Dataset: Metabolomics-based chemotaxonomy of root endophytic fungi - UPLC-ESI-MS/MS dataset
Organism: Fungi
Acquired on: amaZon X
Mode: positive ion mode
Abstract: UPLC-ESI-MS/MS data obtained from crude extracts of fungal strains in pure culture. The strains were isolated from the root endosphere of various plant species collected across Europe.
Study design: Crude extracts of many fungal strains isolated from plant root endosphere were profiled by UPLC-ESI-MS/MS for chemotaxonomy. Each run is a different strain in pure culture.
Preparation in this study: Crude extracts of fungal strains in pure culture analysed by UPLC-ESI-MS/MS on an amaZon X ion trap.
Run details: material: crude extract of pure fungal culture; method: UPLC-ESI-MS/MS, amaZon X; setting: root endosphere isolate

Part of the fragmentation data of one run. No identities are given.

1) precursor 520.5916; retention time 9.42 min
184.045 | 100,
185.069 | 4,
502.264 | 84,
503.286 | 25,
504.324 | 4

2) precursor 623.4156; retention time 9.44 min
351.114 | 7,
369.149 | 43,
423.197 | 100,
424.189 | 19,
441.175 | 17,
477.228 | 47,
478.216 | 12,
495.219 | 47,
496.210 | 12,
551.179 | 64,
552.216 | 21,
569.199 | 69,
570.208 | 20,
601.189 | 19,
602.213 | 12,
603.242 | 25,
604.239 | 8,
618.258 | 8

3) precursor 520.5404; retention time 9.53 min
184.056 | 86,
185.098 | 9,
432.283 | 5,
502.287 | 100,
503.304 | 25,
504.251 | 12

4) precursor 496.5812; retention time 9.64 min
236.155 | 8,
280.213 | 3,
452.161 | 4,
453.124 | 6,
454.021 | 3,
477.225 | 18,
478.302 | 100,
479.280 | 28,
480.325 | 9,
481.130 | 11

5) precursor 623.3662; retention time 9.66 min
299.194 | 7,
312.911 | 6,
348.197 | 6,
349.129 | 100,
419.181 | 44,
423.166 | 14,
468.080 | 5,
469.125 | 46,
495.221 | 5,
512.287 | 5,
551.114 | 5,
569.157 | 10,
575.966 | 6,
604.287 | 11,
605.127 | 14,
606.167 | 20,
607.309 | 5,
621.340 | 77

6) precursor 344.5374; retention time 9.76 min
103.127 | 7,
120.134 | 100,
121.095 | 5,
223.134 | 4,
227.084 | 3,
244.960 | 4,
300.336 | 77,
301.317 | 11

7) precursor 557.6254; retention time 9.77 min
171.207 | 5,
279.248 | 8,
281.187 | 9,
401.414 | 6,
427.279 | 6,
429.350 | 8,
455.347 | 8,
499.180 | 6,
502.351 | 5,
503.338 | 11,
508.803 | 6,
521.381 | 81,
522.329 | 32,
538.333 | 10,
539.365 | 100,
540.171 | 24,
540.437 | 29,
541.227 | 23

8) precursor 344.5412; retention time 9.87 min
116.134 | 12,
120.127 | 90,
162.897 | 8,
231.013 | 16,
244.113 | 12,
244.966 | 38,
246.019 | 14,
278.010 | 20,
283.063 | 9,
293.137 | 17,
298.195 | 11,
300.263 | 100,
301.264 | 19,
319.729 | 11,
326.066 | 32,
327.299 | 18,
328.267 | 14,
333.772 | 11

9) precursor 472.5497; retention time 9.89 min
198.152 | 30,
199.160 | 3,
216.154 | 100,
217.147 | 13,
282.233 | 5,
300.282 | 8,
436.418 | 3,
453.215 | 5,
454.378 | 58,
455.335 | 19,
456.233 | 5,
457.194 | 4

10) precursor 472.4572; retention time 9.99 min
165.080 | 11,
177.154 | 7,
198.099 | 4,
209.084 | 7,
216.169 | 19,
216.968 | 4,
253.002 | 4,
271.148 | 5,
277.194 | 13,
315.133 | 7,
359.131 | 100,
360.143 | 17,
427.174 | 7,
436.252 | 3,
453.205 | 13,
454.339 | 21,
455.248 | 17,
456.269 | 7

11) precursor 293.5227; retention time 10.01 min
109.128 | 30,
137.066 | 81,
145.092 | 6,
147.086 | 5,
155.068 | 8,
161.157 | 6,
163.152 | 14,
165.061 | 36,
166.096 | 5,
177.128 | 5,
187.171 | 7,
191.127 | 7,
215.092 | 5,
229.238 | 5,
239.141 | 17,
257.148 | 22,
275.192 | 100,
276.228 | 16

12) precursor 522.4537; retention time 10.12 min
184.055 | 100,
185.054 | 6,
434.292 | 5,
435.255 | 6,
451.133 | 5,
504.286 | 82,
505.317 | 26

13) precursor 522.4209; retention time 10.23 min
184.078 | 37,
504.315 | 100,
505.293 | 33,
506.324 | 4

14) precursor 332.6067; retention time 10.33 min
121.084 | 3,
240.265 | 100,
241.243 | 13,
271.175 | 4,
313.200 | 14,
314.228 | 5,
315.144 | 5

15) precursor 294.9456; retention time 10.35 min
109.094 | 4,
137.084 | 17,
163.116 | 3,
165.112 | 10,
167.128 | 18,
175.132 | 4,
177.129 | 6,
217.188 | 3,
241.186 | 10,
249.219 | 4,
259.124 | 9,
260.189 | 4,
275.158 | 7,
277.166 | 100,
278.182 | 16

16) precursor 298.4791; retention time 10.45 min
136.990 | 6,
169.048 | 6,
170.115 | 14,
181.073 | 3,
201.146 | 7,
219.084 | 33,
227.116 | 18,
251.097 | 24,
252.112 | 4,
253.240 | 36,
268.241 | 29,
270.080 | 3,
279.155 | 100,
280.240 | 28,
281.085 | 27,
283.270 | 13,
289.833 | 10

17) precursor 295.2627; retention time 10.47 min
109.093 | 4,
137.079 | 14,
147.068 | 3,
161.168 | 5,
165.067 | 3,
167.151 | 16,
173.148 | 4,
177.183 | 4,
231.218 | 6,
241.194 | 13,
259.215 | 11,
276.184 | 7,
277.165 | 100,
278.244 | 13

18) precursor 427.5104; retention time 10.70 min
123.144 | 12,
149.127 | 8,
243.123 | 8,
261.188 | 11,
269.188 | 12,
271.113 | 12,
283.149 | 14,
284.168 | 9,
285.181 | 18,
286.143 | 8,
287.168 | 24,
311.217 | 7,
325.179 | 8,
326.220 | 8,
339.204 | 28,
340.219 | 8,
409.297 | 100,
410.271 | 51

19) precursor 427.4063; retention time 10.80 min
240.118 | 21,
255.137 | 8,
256.091 | 8,
269.116 | 8,
283.179 | 13,
284.152 | 18,
285.130 | 18,
301.126 | 12,
302.056 | 9,
309.264 | 10,
339.239 | 12,
391.316 | 12,
408.259 | 40,
409.255 | 67,
409.711 | 13,
410.165 | 100,
411.191 | 22,
419.130 | 10

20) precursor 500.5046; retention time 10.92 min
236.114 | 12,
419.206 | 12,
421.215 | 7,
481.374 | 4,
482.367 | 100,
483.344 | 32,
484.372 | 4

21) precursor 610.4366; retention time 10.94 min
368.941 | 4,
445.237 | 5,
466.212 | 5,
480.332 | 32,
481.261 | 9,
497.238 | 4,
498.337 | 100,
499.325 | 40,
500.373 | 4,
551.186 | 4,
563.231 | 4,
565.127 | 5,
575.183 | 5,
586.671 | 4,
591.275 | 16,
592.302 | 19,
593.334 | 19,
594.249 | 7

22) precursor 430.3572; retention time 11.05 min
311.305 | 100,
312.317 | 22,
411.228 | 12,
412.276 | 6

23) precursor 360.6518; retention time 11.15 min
268.307 | 100,
269.312 | 24

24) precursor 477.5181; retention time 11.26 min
175.120 | 4,
211.113 | 5,
265.182 | 4,
283.116 | 4,
295.185 | 4,
317.093 | 5,
325.082 | 5,
353.203 | 14,
363.171 | 5,
371.192 | 50,
384.266 | 9,
431.239 | 9,
442.991 | 4,
458.215 | 7,
458.427 | 4,
459.298 | 100,
460.276 | 33,
461.348 | 9

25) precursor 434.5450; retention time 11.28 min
144.084 | 7,
193.038 | 100,
194.014 | 17,
195.028 | 10,
232.969 | 6,
261.222 | 11,
265.000 | 7,
265.278 | 6,
293.168 | 11,
295.036 | 7,
317.212 | 26,
341.303 | 6,
389.267 | 10,
389.467 | 6,
416.150 | 10,
417.233 | 28,
418.290 | 16,
425.701 | 8

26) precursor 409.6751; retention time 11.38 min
185.147 | 8,
195.139 | 13,
213.132 | 36,
223.121 | 9,
227.133 | 13,
251.149 | 19,
263.196 | 13,
267.167 | 100,
268.163 | 23,
291.228 | 8,
293.177 | 8,
295.206 | 19,
307.228 | 13,
309.188 | 56,
310.201 | 11,
321.173 | 35,
391.233 | 33,
392.267 | 11

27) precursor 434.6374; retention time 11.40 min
185.014 | 15,
193.036 | 100,
203.113 | 17,
293.144 | 37,
305.300 | 16,
317.222 | 49,
319.250 | 19,
321.113 | 19,
384.679 | 20,
395.286 | 68,
396.304 | 24,
397.302 | 28,
399.274 | 26,
403.191 | 25,
415.276 | 64,
416.276 | 46,
417.248 | 87,
418.121 | 32

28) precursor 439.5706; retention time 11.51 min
186.186 | 5,
239.165 | 3,
321.175 | 5,
393.272 | 100,
394.276 | 30,
395.267 | 5,
420.793 | 3,
421.284 | 13,
423.213 | 3

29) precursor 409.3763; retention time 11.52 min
211.157 | 18,
213.106 | 46,
251.115 | 21,
267.133 | 91,
268.132 | 47,
269.124 | 16,
285.173 | 16,
295.156 | 19,
307.153 | 16,
309.210 | 32,
321.202 | 39,
334.121 | 25,
339.184 | 15,
351.242 | 16,
381.264 | 31,
390.260 | 20,
391.260 | 100,
392.302 | 27

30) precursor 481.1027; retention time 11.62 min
283.121 | 6,
353.195 | 14,
355.193 | 64,
356.204 | 13,
371.214 | 100,
372.167 | 27,
373.118 | 4,
461.238 | 22,
462.275 | 10,
463.252 | 13,
464.289 | 7,
465.105 | 6,
465.351 | 7

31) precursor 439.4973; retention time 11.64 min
186.172 | 16,
229.111 | 13,
239.129 | 27,
298.165 | 13,
299.204 | 11,
315.046 | 13,
321.205 | 28,
339.197 | 11,
341.075 | 11,
393.256 | 100,
394.211 | 31,
395.247 | 28,
407.193 | 12,
420.268 | 44,
420.853 | 16,
421.205 | 85,
422.255 | 55,
423.171 | 46

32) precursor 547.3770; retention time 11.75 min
315.188 | 16,
333.202 | 52,
334.187 | 9,
401.205 | 74,
402.204 | 16,
412.273 | 13,
415.286 | 24,
429.350 | 10,
443.247 | 100,
444.326 | 52,
445.300 | 68,
446.269 | 21,
487.310 | 77,
488.250 | 26,
502.294 | 13,
528.191 | 12,
530.271 | 15,
545.355 | 15

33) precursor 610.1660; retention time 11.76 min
332.097 | 68,
361.220 | 36,
377.297 | 55,
378.282 | 33,
450.081 | 23,
492.085 | 28,
497.253 | 38,
498.302 | 32,
565.290 | 25,
574.323 | 23,
575.335 | 24,
578.289 | 37,
581.035 | 24,
583.225 | 25,
590.173 | 49,
591.276 | 100,
592.262 | 69,
593.315 | 57

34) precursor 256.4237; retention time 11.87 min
111.120 | 32,
117.154 | 15,
123.106 | 13,
130.131 | 61,
135.160 | 13,
144.130 | 100,
149.140 | 23,
158.130 | 33,
172.214 | 53,
173.085 | 12,
186.205 | 51,
200.188 | 30,
201.249 | 21,
214.234 | 31,
219.065 | 24,
219.270 | 10,
228.251 | 20,
233.798 | 12

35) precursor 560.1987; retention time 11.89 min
375.284 | 14,
391.320 | 41,
393.194 | 15,
401.319 | 23,
409.286 | 36,
427.268 | 72,
496.281 | 16,
514.326 | 17,
515.223 | 27,
522.303 | 18,
525.249 | 17,
526.271 | 25,
527.336 | 21,
540.200 | 47,
541.230 | 37,
542.276 | 100,
543.286 | 53,
544.226 | 23

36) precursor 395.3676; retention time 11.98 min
241.146 | 10,
251.190 | 29,
253.195 | 8,
265.177 | 6,
267.219 | 6,
269.175 | 30,
271.216 | 12,
283.247 | 8,
293.202 | 35,
294.202 | 9,
297.254 | 8,
307.221 | 24,
311.217 | 90,
312.218 | 18,
325.221 | 17,
337.200 | 7,
377.283 | 100,
378.290 | 24

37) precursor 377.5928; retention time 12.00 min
142.088 | 12,
155.108 | 14,
157.140 | 57,
159.133 | 100,
171.115 | 99,
183.108 | 13,
185.142 | 21,
197.127 | 40,
199.128 | 15,
209.120 | 9,
211.139 | 16,
251.170 | 37,
252.129 | 15,
253.175 | 54,
254.206 | 14,
293.166 | 38,
294.227 | 10,
307.217 | 16

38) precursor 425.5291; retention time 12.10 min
187.120 | 3,
189.120 | 12,
191.019 | 3,
213.111 | 5,
231.120 | 14,
283.201 | 7,
309.280 | 3,
310.167 | 4,
315.190 | 5,
337.193 | 4,
379.318 | 5,
381.268 | 10,
389.203 | 7,
397.308 | 9,
406.323 | 9,
407.242 | 100,
408.214 | 28,
409.233 | 16

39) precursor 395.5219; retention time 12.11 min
228.272 | 31,
251.174 | 17,
253.293 | 10,
269.223 | 20,
271.085 | 7,
283.317 | 22,
293.168 | 26,
295.040 | 9,
298.178 | 8,
299.149 | 8,
307.222 | 11,
310.367 | 9,
311.222 | 57,
312.205 | 13,
325.198 | 21,
335.139 | 16,
376.309 | 12,
377.299 | 100

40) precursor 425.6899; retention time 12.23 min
189.040 | 10,
229.165 | 5,
231.107 | 10,
283.081 | 8,
284.299 | 8,
301.128 | 9,
310.097 | 9,
315.221 | 9,
337.120 | 6,
379.238 | 6,
380.371 | 6,
381.358 | 7,
389.244 | 11,
397.283 | 6,
406.236 | 9,
407.251 | 100,
408.270 | 25,
409.238 | 15

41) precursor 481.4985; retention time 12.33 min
355.151 | 100,
356.217 | 20,
357.176 | 3,
435.230 | 5,
453.341 | 33

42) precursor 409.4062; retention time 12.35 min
173.105 | 16,
189.067 | 27,
199.078 | 20,
211.141 | 23,
229.091 | 16,
241.092 | 18,
249.137 | 16,
251.169 | 15,
264.151 | 14,
267.130 | 20,
269.157 | 50,
283.157 | 23,
285.166 | 40,
339.248 | 16,
381.278 | 21,
390.279 | 21,
391.260 | 100,
392.347 | 21

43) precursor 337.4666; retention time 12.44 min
170.990 | 97,
171.973 | 25,
181.068 | 29,
184.998 | 65,
188.985 | 31,
199.011 | 26,
209.020 | 30,
210.943 | 54,
212.908 | 31,
224.982 | 75,
226.994 | 58,
233.038 | 26,
235.085 | 25,
239.021 | 100,
239.999 | 28,
240.954 | 47,
253.096 | 49,
267.081 | 24

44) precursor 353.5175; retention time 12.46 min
105.053 | 9,
147.085 | 14,
150.124 | 16,
170.053 | 10,
191.053 | 10,
222.109 | 12,
224.210 | 14,
250.928 | 21,
254.009 | 27,
256.087 | 13,
264.990 | 10,
288.898 | 16,
312.086 | 10,
325.190 | 10,
332.259 | 47,
334.103 | 100,
335.274 | 80,
337.240 | 11

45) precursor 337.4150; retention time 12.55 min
170.973 | 49,
180.948 | 18,
184.924 | 62,
189.019 | 49,
198.934 | 27,
202.931 | 16,
211.018 | 17,
215.053 | 19,
224.983 | 100,
227.050 | 53,
228.913 | 24,
235.202 | 30,
237.074 | 29,
239.006 | 62,
244.894 | 16,
253.100 | 22,
281.064 | 44,
319.287 | 28

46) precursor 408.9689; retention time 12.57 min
161.113 | 12,
163.165 | 11,
171.148 | 22,
207.119 | 10,
211.124 | 12,
227.125 | 13,
229.159 | 100,
230.192 | 10,
231.163 | 13,
267.169 | 26,
283.132 | 18,
285.205 | 15,
321.187 | 11,
333.202 | 10,
339.200 | 34,
351.262 | 12,
391.260 | 67,
392.272 | 12

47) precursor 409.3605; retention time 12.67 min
209.152 | 20,
227.152 | 19,
229.147 | 28,
243.116 | 29,
249.165 | 24,
265.150 | 29,
266.159 | 24,
267.138 | 74,
269.169 | 19,
283.159 | 43,
284.148 | 100,
285.151 | 83,
307.179 | 19,
351.228 | 29,
365.221 | 19,
389.237 | 25,
391.262 | 63,
392.284 | 26

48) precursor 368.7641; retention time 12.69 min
153.053 | 20,
161.151 | 19,
214.054 | 19,
215.065 | 32,
265.129 | 23,
293.156 | 22,
322.168 | 25,
324.248 | 100,
324.390 | 38,
326.180 | 44,
327.090 | 73,
327.991 | 19,
331.303 | 16,
341.304 | 18,
345.149 | 16,
349.205 | 44,
350.164 | 63,
350.928 | 27

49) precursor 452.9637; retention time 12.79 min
309.147 | 25,
312.390 | 84,
325.160 | 16,
393.313 | 8,
409.349 | 8,
410.242 | 18,
411.184 | 54,
412.290 | 9,
412.801 | 7,
413.230 | 100,
431.667 | 16,
432.147 | 26,
432.894 | 12,
433.226 | 20,
433.702 | 10,
434.201 | 18,
435.227 | 24,
436.282 | 9

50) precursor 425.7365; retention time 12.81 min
161.103 | 6,
168.104 | 7,
237.125 | 8,
255.219 | 16,
265.161 | 8,
267.207 | 6,
283.158 | 14,
299.164 | 14,
301.136 | 14,
315.213 | 11,
343.219 | 8,
365.052 | 10,
379.218 | 16,
393.279 | 7,
406.264 | 25,
407.258 | 100,
408.253 | 46,
409.303 | 16

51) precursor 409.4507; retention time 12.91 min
125.138 | 36,
171.098 | 16,
173.141 | 11,
211.174 | 12,
225.107 | 11,
249.138 | 38,
265.140 | 49,
267.151 | 61,
279.100 | 11,
283.125 | 20,
284.120 | 23,
285.172 | 29,
297.174 | 11,
303.080 | 12,
321.176 | 24,
373.237 | 14,
391.242 | 100,
392.207 | 17

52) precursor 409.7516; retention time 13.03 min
125.127 | 60,
191.083 | 32,
211.162 | 25,
213.133 | 20,
225.167 | 21,
229.131 | 26,
249.179 | 39,
251.099 | 28,
265.105 | 85,
266.128 | 24,
267.120 | 86,
268.178 | 19,
283.205 | 21,
321.095 | 43,
365.253 | 19,
391.203 | 77,
392.255 | 31,
393.269 | 100

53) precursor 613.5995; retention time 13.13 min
317.192 | 12,
335.210 | 100,
336.196 | 19,
337.195 | 8,
595.338 | 4

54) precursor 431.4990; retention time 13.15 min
169.991 | 12,
261.167 | 9,
303.121 | 24,
304.192 | 9,
311.339 | 100,
312.304 | 14,
373.310 | 17,
384.322 | 10,
385.135 | 21,
386.263 | 13,
397.212 | 13,
400.115 | 11,
403.181 | 10,
412.359 | 23,
413.248 | 16,
414.208 | 15,
415.121 | 10,
416.160 | 40

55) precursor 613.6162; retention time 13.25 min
299.190 | 34,
300.170 | 10,
301.216 | 43,
302.186 | 10,
317.183 | 12,
318.200 | 5,
319.236 | 5,
331.173 | 6,
335.193 | 100,
336.201 | 24,
337.210 | 31,
338.203 | 9,
356.348 | 6,
554.338 | 4,
593.341 | 6,
594.337 | 8,
595.333 | 11,
611.370 | 16

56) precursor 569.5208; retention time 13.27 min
188.984 | 25,
287.110 | 100,
293.223 | 94,
315.198 | 25,
327.115 | 23,
371.223 | 54,
383.230 | 40,
387.709 | 36,
388.237 | 73,
495.322 | 23,
513.132 | 23,
531.292 | 25,
533.300 | 29,
549.248 | 32,
550.337 | 59,
551.290 | 90,
552.401 | 67,
553.299 | 28

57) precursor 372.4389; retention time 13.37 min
110.048 | 100,
183.116 | 13,
221.177 | 15,
226.947 | 10,
247.164 | 10,
269.130 | 12,
274.064 | 13,
283.241 | 17,
287.137 | 17,
289.178 | 16,
301.247 | 17,
318.042 | 10,
332.076 | 22,
335.172 | 11,
343.240 | 12,
353.259 | 47,
355.073 | 11,
359.151 | 15

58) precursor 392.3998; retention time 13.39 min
267.195 | 6,
276.273 | 8,
305.196 | 3,
323.184 | 4,
344.303 | 7,
346.263 | 4,
362.288 | 100,
363.294 | 25,
373.346 | 3,
374.193 | 4,
375.227 | 17

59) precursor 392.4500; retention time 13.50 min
265.117 | 13,
266.123 | 7,
268.203 | 7,
274.273 | 8,
276.275 | 8,
307.195 | 6,
330.258 | 20,
331.317 | 6,
342.248 | 6,
344.276 | 24,
345.291 | 7,
360.292 | 23,
362.283 | 100,
363.227 | 25,
364.313 | 7,
373.275 | 8,
374.243 | 17,
375.206 | 14

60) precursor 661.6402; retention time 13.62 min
405.159 | 18,
489.289 | 21,
532.295 | 14,
543.376 | 17,
549.283 | 22,
550.239 | 13,
551.262 | 22,
599.268 | 11,
607.297 | 23,
614.890 | 11,
623.236 | 13,
625.429 | 13,
627.283 | 13,
641.412 | 16,
642.355 | 17,
643.378 | 48,
645.454 | 13,
659.342 | 100

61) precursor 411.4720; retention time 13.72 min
227.114 | 17,
231.127 | 23,
251.142 | 17,
257.089 | 14,
267.209 | 19,
269.153 | 45,
270.157 | 19,
271.204 | 21,
284.168 | 17,
285.152 | 100,
286.150 | 26,
287.140 | 75,
288.131 | 31,
323.213 | 20,
341.241 | 46,
353.289 | 15,
393.273 | 77,
394.227 | 26

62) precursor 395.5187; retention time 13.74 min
213.136 | 6,
241.158 | 8,
251.151 | 21,
253.192 | 14,
269.178 | 42,
271.162 | 13,
283.212 | 8,
293.234 | 37,
294.234 | 10,
297.198 | 7,
307.216 | 21,
308.254 | 7,
311.211 | 100,
312.207 | 21,
325.224 | 17,
335.228 | 10,
377.299 | 79,
378.276 | 28

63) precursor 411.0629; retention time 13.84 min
147.130 | 6,
189.096 | 14,
217.165 | 8,
267.145 | 12,
269.108 | 8,
283.124 | 25,
284.137 | 9,
285.136 | 100,
286.135 | 20,
287.132 | 7,
297.112 | 6,
321.215 | 6,
325.175 | 9,
339.166 | 30,
340.171 | 9,
391.240 | 20,
392.189 | 10,
393.228 | 8

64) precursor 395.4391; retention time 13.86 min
213.174 | 8,
227.157 | 9,
241.085 | 12,
251.202 | 19,
268.194 | 14,
269.164 | 36,
270.197 | 8,
271.103 | 10,
283.123 | 8,
293.272 | 23,
297.194 | 12,
311.199 | 100,
312.231 | 9,
325.224 | 27,
337.223 | 12,
376.272 | 10,
377.265 | 72,
378.253 | 12

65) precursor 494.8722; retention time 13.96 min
255.120 | 29,
270.254 | 100,
271.232 | 19,
283.113 | 21,
298.357 | 35,
354.233 | 13,
438.272 | 15,
439.114 | 25,
447.285 | 16,
450.355 | 14,
455.179 | 13,
474.420 | 17,
475.252 | 14,
476.345 | 22,
477.229 | 30,
478.377 | 31,
479.281 | 22,
493.216 | 29

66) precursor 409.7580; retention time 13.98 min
133.140 | 13,
187.027 | 13,
190.102 | 15,
195.096 | 19,
251.137 | 15,
265.284 | 13,
269.058 | 15,
283.150 | 33,
285.178 | 62,
286.130 | 21,
339.123 | 20,
350.128 | 15,
353.170 | 32,
363.208 | 23,
390.331 | 22,
391.266 | 100,
392.204 | 28,
393.260 | 31

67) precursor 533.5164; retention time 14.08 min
195.099 | 8,
233.057 | 22,
234.060 | 7,
251.087 | 100,
252.108 | 22,
255.071 | 9,
315.113 | 7,
333.201 | 27,
360.359 | 8,
371.143 | 6,
372.216 | 40,
373.274 | 12,
415.212 | 10,
429.191 | 6,
431.297 | 61,
432.282 | 15,
475.275 | 12,
515.272 | 22

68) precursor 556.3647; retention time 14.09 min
273.095 | 100,
274.024 | 18,
282.275 | 4,
283.274 | 4,
298.252 | 5,
327.191 | 14,
371.197 | 8,
375.271 | 4,
410.241 | 4,
490.928 | 4,
509.335 | 6,
511.410 | 6,
521.346 | 6,
536.381 | 7,
537.338 | 13,
538.283 | 6,
539.190 | 6,
554.325 | 19

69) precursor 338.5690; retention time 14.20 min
123.162 | 8,
128.120 | 5,
135.128 | 6,
139.146 | 10,
149.160 | 12,
163.170 | 4,
191.242 | 4,
205.170 | 10,
219.249 | 4,
233.189 | 6,
247.241 | 7,
254.256 | 6,
269.165 | 4,
282.331 | 4,
303.294 | 83,
304.314 | 22,
321.292 | 100,
322.263 | 22

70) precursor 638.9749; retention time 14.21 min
283.269 | 79,
284.217 | 12,
311.264 | 100,
312.279 | 12,
425.221 | 3,
637.389 | 4

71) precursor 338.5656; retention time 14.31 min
111.141 | 10,
121.136 | 5,
123.162 | 7,
135.167 | 13,
137.128 | 5,
149.158 | 12,
163.208 | 9,
177.176 | 9,
191.142 | 6,
205.215 | 5,
219.183 | 5,
233.241 | 7,
240.178 | 7,
254.262 | 6,
303.298 | 94,
304.310 | 25,
321.318 | 100,
322.328 | 23

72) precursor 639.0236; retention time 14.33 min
283.290 | 100,
284.261 | 12,
311.284 | 81,
312.317 | 18,
477.346 | 52,
478.324 | 13,
577.370 | 15,
593.091 | 17,
595.347 | 12,
601.411 | 13,
605.326 | 14,
619.315 | 14,
633.407 | 28,
634.374 | 23,
634.609 | 11,
635.325 | 18,
636.538 | 14,
637.476 | 85

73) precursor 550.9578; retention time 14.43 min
296.258 | 6,
298.351 | 100,
299.345 | 25

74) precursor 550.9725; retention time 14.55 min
297.108 | 6,
298.340 | 100,
390.198 | 3,
439.286 | 5,
461.360 | 5,
491.357 | 5
